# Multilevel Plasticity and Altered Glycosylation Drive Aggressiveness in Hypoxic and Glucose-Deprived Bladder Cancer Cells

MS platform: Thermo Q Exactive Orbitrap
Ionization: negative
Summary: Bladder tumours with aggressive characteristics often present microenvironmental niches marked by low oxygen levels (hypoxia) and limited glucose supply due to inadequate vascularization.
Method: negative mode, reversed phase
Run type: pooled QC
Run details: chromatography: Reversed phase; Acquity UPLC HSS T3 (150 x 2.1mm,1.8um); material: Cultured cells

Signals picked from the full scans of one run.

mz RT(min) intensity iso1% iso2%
334.8661 15.54 2.5e6 - -
335.8630 15.54 2.4e6 - -
276.9147 15.54 2.4e6 24 12
456.8630 15.54 2.1e6 - -
101.9509 15.54 1.6e6 - -
450.8459 15.54 1.5e6 - -
171.1388 15.54 1.4e6 - -
449.8491 15.54 1.4e6 - -
586.8216 15.54 1.4e6 - -
306.8702 15.54 1.4e6 - -
518.8334 15.54 1.3e6 - -
524.8507 15.54 1.3e6 - -
275.9178 15.54 1.2e6 - -
585.8243 15.54 1.1e6 - -
89.9400 15.54 1.1e6 - -
308.9080 15.54 1.0e6 - -
102.9224 15.54 9.7e5 - -
533.8092 15.54 7.7e5 - -
654.8097 15.54 7.4e5 - -
471.8383 15.54 7.4e5 - -
305.9106 15.54 7.2e5 - -
188.9717 15.54 7.2e5 - -
157.1229 15.54 6.2e5 - -
155.0264 15.54 6.0e5 - -
320.8873 15.56 1.1e7 5 5
307.8680 15.56 4.4e6 - -
388.8752 15.56 3.5e6 8 9
98.9059 15.56 2.5e6 - -
100.9041 15.56 1.0e6 - -
336.8596 15.56 7.7e5 - -
198.9227 15.56 7.4e5 - -
360.8802 15.56 6.7e5 - -
490.8388 15.56 6.2e5 - -
316.8591 15.56 6.2e5 - -
206.9507 15.56 5.9e5 - -
190.9283 15.58 2.5e7 3 2
146.9381 15.58 1.8e7 2 1
154.9737 15.58 1.1e7 - -
258.9167 15.58 4.0e6 - -
102.9479 15.58 3.3e6 - -
326.9044 15.58 2.7e6 7 -
188.9330 15.58 1.6e6 - -
126.9786 15.58 1.6e6 - -
144.9427 15.58 1.1e6 - -
233.9619 15.58 1.0e6 - -
472.8352 15.58 8.5e5 18 -
235.9596 15.58 7.7e5 - -
150.9624 15.58 7.6e5 - -
534.8061 15.58 6.7e5 - -
308.8649 15.60 4.6e6 5 -
466.8180 15.60 5.8e5 - -
230.9565 15.63 2.9e6 - -
108.9878 15.63 1.5e6 - -
124.9829 15.63 1.3e6 - -
148.9667 15.63 1.3e6 - -
136.9829 15.63 7.1e5 - -
176.9623 15.63 7.0e5 - -
202.9611 15.63 6.9e5 - -
262.8593 15.63 6.4e5 - -
203.9369 15.63 6.3e5 - -
250.8590 15.63 5.9e5 - -
178.9775 15.67 1.9e8 4 14
150.9824 15.67 6.6e7 2 53
206.9728 15.67 2.0e7 4 1
228.9606 15.67 1.4e7 - -
134.8647 15.67 9.4e6 - -
132.8672 15.67 9.1e6 - -
134.9873 15.67 4.6e6 - -
210.9622 15.67 4.5e6 - -
106.9921 15.67 3.3e6 - -
136.8624 15.67 2.7e6 - -
306.9456 15.67 1.9e6 - -
182.9545 15.67 1.5e6 - -
182.9668 15.67 1.4e6 - -
200.9654 15.67 1.1e6 - -
334.9406 15.67 8.3e5 - -
328.8985 15.67 6.0e5 - -
256.9559 15.69 2.7e6 - -
252.9466 15.69 2.0e6 - -
122.9872 15.69 1.7e6 - -
238.9575 15.69 1.4e6 - -
318.8962 15.69 1.4e6 - -
210.9499 15.69 1.2e6 - -
298.8361 15.69 7.9e5 17 32
128.8773 15.69 6.7e5 - -
217.9890 15.71 8.8e6 5 4
189.9937 15.71 5.3e6 5 17
225.0020 15.71 8.4e5 - -
380.8670 15.71 7.1e5 - -
280.9414 15.71 6.8e5 - -
356.8936 15.71 6.2e5 - -
178.9126 15.71 6.1e5 - -
245.9843 15.71 5.8e5 - -
159.8864 15.73 7.4e5 - -
129.9751 15.73 6.7e5 - -
250.9084 15.75 3.6e6 - -
146.9653 15.75 1.4e6 - -
222.9133 15.75 1.1e6 - -
160.8416 15.75 8.5e5 - -
162.8387 15.75 7.6e5 - -
